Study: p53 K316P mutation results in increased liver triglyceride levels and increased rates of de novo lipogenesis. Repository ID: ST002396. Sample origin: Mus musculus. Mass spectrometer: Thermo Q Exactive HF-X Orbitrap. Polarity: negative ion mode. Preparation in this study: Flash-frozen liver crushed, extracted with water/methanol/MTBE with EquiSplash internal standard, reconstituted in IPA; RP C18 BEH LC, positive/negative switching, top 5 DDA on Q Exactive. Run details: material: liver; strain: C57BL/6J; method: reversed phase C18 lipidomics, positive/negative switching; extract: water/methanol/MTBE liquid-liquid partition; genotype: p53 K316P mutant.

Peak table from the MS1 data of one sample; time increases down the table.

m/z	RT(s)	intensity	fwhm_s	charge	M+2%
356.9977	185	6.8e4	15	-	-
306.9997	186	1.1e5	42	-	-
473.2827	187	1.5e5	20	-	-
304.9835	187	1.0e5	24	-	-
248.9957	187	1.0e5	26	-	-
368.9792	187	8.0e4	9	-	-
296.9970	187	7.8e4	10	-	-
492.9909	188	1.3e5	20	-	-
432.9924	188	1.0e5	9	-	-
535.0018	188	9.7e4	11	-	-
358.9944	188	9.3e4	14	-	-
557.3216	190	2.5e5	20	-	-
1799.1155	190	1.4e5	46	-	-
216.9891	190	1.3e5	14	-	-
322.9935	190	1.1e5	16	-	-
379.0005	190	9.3e4	18	-	-
286.9929	191	1.6e5	21	-	-
401.0040	191	1.4e5	16	-	-
435.0073	191	1.4e5	11	-	-
473.0044	191	1.1e5	22	-	-
415.0016	191	9.5e4	19	-	-
685.2548	193	1.9e5	15	-	-
1265.9826	193	1.3e5	7	-	-
294.1828	193	1.3e5	26	-	-
843.0642	193	1.2e5	21	-	-
336.9903	193	1.0e5	8	-	-
480.5071	194	1.5e5	15	-	-
490.9950	194	9.3e4	11	-	-
316.9840	195	9.7e4	68	-	-
405.0161	195	9.7e4	18	-	-
298.9933	195	9.2e4	23	-	-
259.0172	197	8.5e5	196	-	-
380.9972	197	1.2e5	50	-	-
368.9978	197	9.5e4	22	-	-
863.5095	198	3.8e5	49	-	-
332.9977	198	1.2e5	20	-	-
485.2793	198	1.1e5	15	-	-
1216.8291	198	1.1e5	36	-	-
281.2487	200	5.5e5	15	-	-
776.2311	200	1.5e5	20	-	-
